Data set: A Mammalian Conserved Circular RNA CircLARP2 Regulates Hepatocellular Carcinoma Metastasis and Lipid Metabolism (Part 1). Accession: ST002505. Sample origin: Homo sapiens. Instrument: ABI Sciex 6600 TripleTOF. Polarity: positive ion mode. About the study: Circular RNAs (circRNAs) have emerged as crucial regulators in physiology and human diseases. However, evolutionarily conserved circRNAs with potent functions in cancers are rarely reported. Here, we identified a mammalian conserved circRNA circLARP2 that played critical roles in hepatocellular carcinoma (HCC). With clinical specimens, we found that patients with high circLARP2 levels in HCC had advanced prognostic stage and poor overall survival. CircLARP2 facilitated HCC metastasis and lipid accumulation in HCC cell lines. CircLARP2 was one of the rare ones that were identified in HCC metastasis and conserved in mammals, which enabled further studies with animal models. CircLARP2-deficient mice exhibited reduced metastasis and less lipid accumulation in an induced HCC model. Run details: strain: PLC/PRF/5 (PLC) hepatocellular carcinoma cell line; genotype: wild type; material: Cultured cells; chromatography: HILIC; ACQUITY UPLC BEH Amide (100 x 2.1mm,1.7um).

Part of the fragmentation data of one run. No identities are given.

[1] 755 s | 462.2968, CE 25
<peaks>
462.298 ... 100
155.010 ... 83
265.252 ... 40
308.295 ... 36
419.255 ... 23
339.290 ... 13
350.123 ... 12
180.042 ... 12
238.035 ... 10
135.117 ... 10
</peaks>

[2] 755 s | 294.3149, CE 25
<peaks>
294.315 ... 100
84.081 ... 1
</peaks>

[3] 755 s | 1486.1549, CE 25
<peaks>
339.289 ... 100
367.320 ... 74
392.291 ... 26
390.276 ... 23
615.570 ... 12
418.307 ... 11
589.553 ... 10
204.086 ... 8
95.086 ... 6
756.583 ... 6
307.299 ... 4
730.576 ... 4
81.070 ... 4
121.101 ... 4
</peaks>

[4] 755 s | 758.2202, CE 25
<peaks>
299.061 ... 100
184.073 ... 78
359.028 ... 47
415.036 ... 28
355.069 ... 26
239.094 ... 24
429.088 ... 24
167.055 ... 17
503.107 ... 17
149.045 ... 16
281.051 ... 13
225.043 ... 13
368.323 ... 10
221.084 ... 10
</peaks>

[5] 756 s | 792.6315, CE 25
<peaks>
792.631 ... 100
264.268 ... 29
184.073 ... 22
262.252 ... 5
612.607 ... 3
252.268 ... 3
185.076 ... 2
282.279 ... 2
630.618 ... 2
614.624 ... 1
600.606 ... 1
186.077 ... 1
651.533 ... 1
86.097 ... 1
</peaks>

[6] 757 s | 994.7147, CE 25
<peaks>
994.712 ... 100
184.073 ... 1
832.660 ... 1
</peaks>

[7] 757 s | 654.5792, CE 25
<peaks>
654.578 ... 100
</peaks>

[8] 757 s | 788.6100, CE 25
<peaks>
184.073 ... 100
185.076 ... 6
86.097 ... 3
</peaks>

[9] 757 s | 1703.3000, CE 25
<peaks>
264.268 ... 100
339.289 ... 79
630.617 ... 48
631.620 ... 37
392.292 ... 29
340.292 ... 22
265.272 ... 22
955.726 ... 17
954.722 ... 12
612.606 ... 12
282.279 ... 11
613.610 ... 10
393.295 ... 8
252.268 ... 8
</peaks>

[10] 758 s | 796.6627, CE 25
<peaks>
184.073 ... 100
737.542 ... 19
264.268 ... 13
185.076 ... 10
86.097 ... 9
146.981 ... 7
591.569 ... 5
250.252 ... 4
265.272 ... 3
104.107 ... 2
125.000 ... 2
</peaks>

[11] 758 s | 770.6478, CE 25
<peaks>
184.073 ... 100
250.252 ... 16
711.528 ... 13
86.097 ... 6
264.268 ... 5
590.586 ... 5
236.237 ... 5
146.981 ... 4
565.555 ... 4
752.638 ... 3
629.548 ... 3
572.578 ... 2
</peaks>

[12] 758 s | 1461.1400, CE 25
<peaks>
339.289 ... 100
392.291 ... 39
340.292 ... 34
393.295 ... 12
589.554 ... 10
590.558 ... 8
307.299 ... 6
367.320 ... 4
731.576 ... 3
294.315 ... 3
730.572 ... 3
121.101 ... 3
308.299 ... 3
95.086 ... 3
</peaks>

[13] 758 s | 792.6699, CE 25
<peaks>
264.268 ... 100
184.073 ... 81
185.076 ... 15
252.268 ... 11
612.606 ... 11
282.279 ... 9
630.618 ... 7
186.077 ... 6
262.252 ... 4
614.622 ... 4
162.955 ... 3
600.607 ... 3
86.097 ... 3
</peaks>

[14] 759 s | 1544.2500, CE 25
<peaks>
184.073 ... 100
185.077 ... 6
814.687 ... 5
813.683 ... 4
86.097 ... 2
</peaks>

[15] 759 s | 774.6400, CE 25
<peaks>
184.073 ... 100
774.641 ... 4
86.097 ... 3
</peaks>

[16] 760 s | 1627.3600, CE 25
<peaks>
184.073 ... 100
185.076 ... 6
813.683 ... 5
814.686 ... 5
86.097 ... 3
</peaks>

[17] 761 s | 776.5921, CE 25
<peaks>
652.599 ... 100
184.073 ... 69
776.591 ... 58
185.076 ... 14
146.981 ... 12
186.077 ... 4
612.606 ... 3
</peaks>

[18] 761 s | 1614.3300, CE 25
<peaks>
184.073 ... 100
185.076 ... 6
801.656 ... 6
800.652 ... 5
86.097 ... 3
1614.332 ... 2
813.683 ... 2
</peaks>

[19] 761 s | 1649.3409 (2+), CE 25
<peaks>
835.664 ... 100
836.667 ... 93
776.591 ... 73
777.594 ... 60
652.599 ... 43
653.602 ... 31
86.097 ... 16
1649.343 ... 14
198.089 ... 6
184.073 ... 5
146.981 ... 3
837.671 ... 3
</peaks>

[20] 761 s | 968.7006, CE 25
<peaks>
968.698 ... 100
184.073 ... 1
806.646 ... 1
</peaks>

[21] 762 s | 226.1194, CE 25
<peaks>
184.073 ... 100
226.120 ... 55
86.097 ... 7
125.000 ... 5
</peaks>

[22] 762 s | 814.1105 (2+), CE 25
<peaks>
184.073 ... 100
86.097 ... 2
</peaks>

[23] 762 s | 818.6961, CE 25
<peaks>
184.073 ... 100
185.076 ... 26
186.077 ... 13
86.097 ... 4
</peaks>

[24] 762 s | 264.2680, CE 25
<peaks>
264.268 ... 100
82.066 ... 1
</peaks>

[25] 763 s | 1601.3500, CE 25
<peaks>
184.073 ... 100
185.077 ... 6
86.097 ... 3
787.667 ... 2
788.670 ... 2
814.686 ... 2
813.683 ... 2
</peaks>

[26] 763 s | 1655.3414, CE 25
<peaks>
184.073 ... 100
842.661 ... 9
813.682 ... 5
86.097 ... 4
104.107 ... 2
</peaks>

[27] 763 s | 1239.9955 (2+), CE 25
<peaks>
833.158 ... 100
1239.994 ... 81
833.659 ... 72
832.658 ... 36
104.107 ... 26
975.622 ... 25
86.097 ... 24
976.626 ... 23
630.617 ... 22
612.607 ... 22
184.073 ... 21
803.621 ... 18
198.089 ... 18
834.155 ... 14
</peaks>

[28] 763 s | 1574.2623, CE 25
<peaks>
184.073 ... 100
787.667 ... 5
86.097 ... 3
185.077 ... 3
</peaks>

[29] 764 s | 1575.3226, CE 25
<peaks>
184.073 ... 100
185.076 ... 6
788.670 ... 4
787.667 ... 4
86.097 ... 3
</peaks>

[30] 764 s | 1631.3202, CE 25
<peaks>
184.073 ... 100
185.076 ... 14
186.077 ... 5
86.097 ... 4
817.651 ... 3
816.654 ... 2
814.686 ... 2
1631.336 ... 2
104.107 ... 2
</peaks>

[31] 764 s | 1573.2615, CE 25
<peaks>
184.073 ... 100
760.585 ... 6
86.097 ... 3
813.682 ... 3
</peaks>

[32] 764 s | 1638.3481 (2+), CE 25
<peaks>
184.073 ... 100
198.089 ... 12
1638.331 ... 12
104.107 ... 11
835.664 ... 11
86.097 ... 10
776.591 ... 8
825.660 ... 8
836.668 ... 7
825.169 ... 7
824.661 ... 6
1232.005 ... 5
813.682 ... 5
777.594 ... 5
</peaks>

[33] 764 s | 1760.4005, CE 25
<peaks>
184.073 ... 100
185.077 ... 5
813.682 ... 4
814.689 ... 4
86.097 ... 3
</peaks>

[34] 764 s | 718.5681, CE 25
<peaks>
184.073 ... 100
327.289 ... 8
577.518 ... 8
718.572 ... 5
149.023 ... 5
86.097 ... 3
</peaks>

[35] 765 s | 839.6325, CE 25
<peaks>
184.073 ... 100
146.982 ... 10
839.635 ... 9
656.563 ... 8
780.564 ... 8
86.097 ... 6
634.583 ... 3
</peaks>

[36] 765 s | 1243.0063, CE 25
<peaks>
652.599 ... 100
776.591 ... 88
835.664 ... 81
653.603 ... 62
777.595 ... 61
836.668 ... 60
86.097 ... 28
837.671 ... 16
146.981 ... 13
184.073 ... 12
778.594 ... 12
654.603 ... 10
198.089 ... 4
104.107 ... 3
</peaks>

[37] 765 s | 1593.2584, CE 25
<peaks>
184.073 ... 100
836.669 ... 18
777.594 ... 16
653.603 ... 14
652.598 ... 13
835.666 ... 13
776.589 ... 12
86.097 ... 11
837.671 ... 8
778.593 ... 7
185.076 ... 6
654.610 ... 6
198.088 ... 5
104.107 ... 5
</peaks>

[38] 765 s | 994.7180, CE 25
<peaks>
994.714 ... 100
184.073 ... 6
832.662 ... 1
</peaks>

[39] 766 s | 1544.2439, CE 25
<peaks>
184.073 ... 100
185.077 ... 6
86.097 ... 2
814.685 ... 2
</peaks>

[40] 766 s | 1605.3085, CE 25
<peaks>
184.073 ... 100
185.076 ... 14
186.077 ... 4
817.650 ... 4
86.097 ... 4
1605.317 ... 3
816.648 ... 2
788.670 ... 2
818.652 ... 2
</peaks>

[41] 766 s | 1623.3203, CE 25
<peaks>
809.649 ... 100
750.576 ... 98
835.665 ... 96
776.591 ... 93
836.668 ... 91
652.599 ... 85
810.652 ... 84
626.583 ... 77
777.595 ... 72
751.579 ... 70
653.603 ... 61
627.587 ... 51
86.097 ... 49
184.073 ... 22
</peaks>

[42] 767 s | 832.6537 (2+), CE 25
<peaks>
184.073 ... 100
832.657 ... 63
975.621 ... 18
612.606 ... 16
630.617 ... 14
803.120 ... 12
86.097 ... 10
803.618 ... 8
517.852 ... 7
976.625 ... 5
792.556 ... 4
613.610 ... 4
104.107 ... 3
631.621 ... 3
</peaks>

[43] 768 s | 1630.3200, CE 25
<peaks>
184.073 ... 100
185.076 ... 7
86.097 ... 4
816.647 ... 3
817.649 ... 2
843.664 ... 2
842.661 ... 2
</peaks>

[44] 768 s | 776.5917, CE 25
<peaks>
652.598 ... 100
776.591 ... 60
184.073 ... 35
146.981 ... 12
185.076 ... 8
186.077 ... 3
612.605 ... 3
</peaks>

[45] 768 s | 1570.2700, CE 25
<peaks>
184.073 ... 100
185.077 ... 6
86.097 ... 4
814.685 ... 3
813.680 ... 3
809.651 ... 3
751.577 ... 3
750.578 ... 2
810.656 ... 2
</peaks>

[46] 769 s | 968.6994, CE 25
<peaks>
968.699 ... 100
264.268 ... 3
184.073 ... 1
278.285 ... 1
644.629 ... 1
806.642 ... 1
626.626 ... 1
</peaks>

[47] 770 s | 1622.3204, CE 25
<peaks>
809.649 ... 100
835.664 ... 100
750.575 ... 89
776.591 ... 85
652.599 ... 75
626.583 ... 69
86.097 ... 30
184.073 ... 15
146.981 ... 12
198.089 ... 11
1622.323 ... 7
836.668 ... 5
810.651 ... 4
104.107 ... 4
</peaks>

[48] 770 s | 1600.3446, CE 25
<peaks>
184.073 ... 100
813.682 ... 5
787.667 ... 5
86.097 ... 3
</peaks>

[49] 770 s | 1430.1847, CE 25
<peaks>
809.650 ... 100
750.576 ... 99
835.664 ... 75
626.583 ... 68
776.592 ... 58
652.598 ... 55
86.097 ... 24
146.982 ... 12
184.073 ... 5
836.666 ... 4
104.107 ... 3
777.580 ... 3
810.653 ... 3
1383.205 ... 2
</peaks>

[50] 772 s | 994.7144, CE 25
<peaks>
994.713 ... 100
832.663 ... 1
184.073 ... 1
</peaks>

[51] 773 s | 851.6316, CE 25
<peaks>
184.073 ... 100
792.565 ... 33
162.955 ... 19
86.097 ... 12
185.076 ... 11
668.573 ... 5
</peaks>

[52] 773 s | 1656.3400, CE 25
<peaks>
184.073 ... 100
185.076 ... 6
86.097 ... 4
843.665 ... 4
842.661 ... 3
104.107 ... 2
</peaks>

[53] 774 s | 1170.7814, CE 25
<peaks>
1170.783 ... 100
1008.729 ... 10
</peaks>

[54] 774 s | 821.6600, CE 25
<peaks>
184.073 ... 100
821.662 ... 14
185.076 ... 11
762.568 ... 5
86.097 ... 5
638.583 ... 5
</peaks>

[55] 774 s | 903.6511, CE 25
<peaks>
652.599 ... 100
776.591 ... 98
835.664 ... 94
184.073 ... 28
86.097 ... 16
903.644 ... 15
146.982 ... 10
292.039 ... 5
185.077 ... 5
622.587 ... 4
104.107 ... 4
274.029 ... 4
273.968 ... 3
612.609 ... 2
</peaks>

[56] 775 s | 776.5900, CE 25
<peaks>
652.599 ... 100
776.591 ... 58
184.073 ... 14
146.981 ... 13
612.606 ... 3
185.077 ... 3
</peaks>

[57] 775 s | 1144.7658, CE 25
<peaks>
1144.765 ... 100
982.714 ... 10
</peaks>

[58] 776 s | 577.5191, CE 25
<peaks>
577.516 ... 100
95.086 ... 20
81.070 ... 13
109.101 ... 12
83.086 ... 12
97.101 ... 11
85.102 ... 8
264.268 ... 6
135.117 ... 6
239.237 ... 6
123.117 ... 6
121.101 ... 6
265.252 ... 6
111.117 ... 5
</peaks>

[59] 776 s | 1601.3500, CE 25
<peaks>
184.073 ... 100
185.077 ... 5
86.097 ... 4
652.599 ... 3
835.665 ... 3
788.665 ... 3
776.591 ... 3
813.683 ... 3
</peaks>

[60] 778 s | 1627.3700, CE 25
<peaks>
184.073 ... 100
185.077 ... 6
814.685 ... 5
813.682 ... 4
86.097 ... 4
</peaks>

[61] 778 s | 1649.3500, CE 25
<peaks>
835.664 ... 100
836.667 ... 94
776.591 ... 89
652.599 ... 84
777.594 ... 75
653.602 ... 64
86.097 ... 24
146.981 ... 12
198.089 ... 6
1649.342 ... 6
184.073 ... 5
837.675 ... 3
</peaks>

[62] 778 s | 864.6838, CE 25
<peaks>
184.073 ... 100
681.578 ... 61
146.981 ... 52
805.570 ... 41
86.097 ... 19
659.596 ... 17
</peaks>

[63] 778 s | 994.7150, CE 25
<peaks>
994.714 ... 100
184.073 ... 1
305.980 ... 1
926.619 ... 1
832.662 ... 1
698.370 ... 1
</peaks>

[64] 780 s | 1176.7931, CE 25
<peaks>
1176.793 ... 100
1014.740 ... 8
184.074 ... 1
</peaks>

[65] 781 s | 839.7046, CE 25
<peaks>
184.073 ... 100
146.981 ... 5
86.097 ... 5
656.562 ... 4
780.572 ... 4
185.077 ... 4
</peaks>

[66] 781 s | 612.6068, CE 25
<peaks>
264.268 ... 100
612.606 ... 19
</peaks>

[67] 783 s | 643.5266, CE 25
<peaks>
643.586 ... 100
</peaks>

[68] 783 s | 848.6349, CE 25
<peaks>
848.638 ... 100
184.073 ... 10
789.573 ... 2
86.097 ... 1
146.981 ... 1
185.076 ... 1
663.623 ... 1
665.581 ... 1
</peaks>

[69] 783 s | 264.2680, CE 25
<peaks>
264.268 ... 100
82.065 ... 1
</peaks>

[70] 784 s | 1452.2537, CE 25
<peaks>
832.662 ... 100
</peaks>

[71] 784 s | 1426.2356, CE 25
<peaks>
832.662 ... 100
806.646 ... 5
</peaks>

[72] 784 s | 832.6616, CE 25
<peaks>
832.661 ... 100
</peaks>

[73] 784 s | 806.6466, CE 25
<peaks>
806.646 ... 100
184.073 ... 3
</peaks>

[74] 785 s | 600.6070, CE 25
<peaks>
252.268 ... 100
600.607 ... 19
264.268 ... 3
378.373 ... 2
95.086 ... 2
</peaks>

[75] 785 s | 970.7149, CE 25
<peaks>
970.714 ... 100
184.073 ... 5
808.666 ... 1
</peaks>

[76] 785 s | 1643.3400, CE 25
<peaks>
832.662 ... 100
833.665 ... 100
</peaks>

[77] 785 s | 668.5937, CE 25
<peaks>
668.593 ... 100
</peaks>

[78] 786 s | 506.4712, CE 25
<peaks>
506.471 ... 100
</peaks>

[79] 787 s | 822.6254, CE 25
<peaks>
822.618 ... 100
184.073 ... 26
164.008 ... 15
681.578 ... 11
292.299 ... 8
763.559 ... 6
120.966 ... 6
659.597 ... 6
779.554 ... 6
264.268 ... 4
146.982 ... 4
86.097 ... 3
185.076 ... 2
639.572 ... 2
</peaks>

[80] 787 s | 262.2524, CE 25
<peaks>
262.252 ... 100
82.065 ... 1
</peaks>

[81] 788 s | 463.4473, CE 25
<peaks>
463.447 ... 100
</peaks>

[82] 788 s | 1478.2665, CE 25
<peaks>
832.661 ... 100
</peaks>

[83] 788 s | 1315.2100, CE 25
<peaks>
668.594 ... 100
669.597 ... 96
1024.762 ... 4
</peaks>

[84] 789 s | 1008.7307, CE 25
<peaks>
1008.729 ... 100
846.674 ... 1
</peaks>

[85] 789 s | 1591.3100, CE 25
<peaks>
807.649 ... 100
806.646 ... 99
184.073 ... 5
</peaks>

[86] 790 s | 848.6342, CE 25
<peaks>
848.637 ... 100
184.073 ... 50
789.575 ... 8
185.077 ... 7
707.589 ... 5
86.097 ... 4
164.008 ... 3
146.982 ... 3
186.077 ... 3
665.582 ... 2
663.620 ... 2
120.966 ... 2
805.566 ... 2
685.613 ... 1
</peaks>

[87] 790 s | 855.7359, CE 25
<peaks>
184.073 ... 100
264.268 ... 78
630.617 ... 21
792.669 ... 19
185.076 ... 11
796.584 ... 10
612.606 ... 10
86.097 ... 7
282.279 ... 6
186.078 ... 6
252.268 ... 6
162.956 ... 5
265.272 ... 4
793.667 ... 3
</peaks>

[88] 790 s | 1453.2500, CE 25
<peaks>
807.649 ... 100
806.646 ... 93
833.667 ... 8
832.662 ... 7
</peaks>

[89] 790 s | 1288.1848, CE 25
<peaks>
668.594 ... 100
642.578 ... 58
</peaks>

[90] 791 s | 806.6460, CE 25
<peaks>
806.645 ... 100
</peaks>

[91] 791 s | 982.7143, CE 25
<peaks>
982.713 ... 100
820.663 ... 1
</peaks>
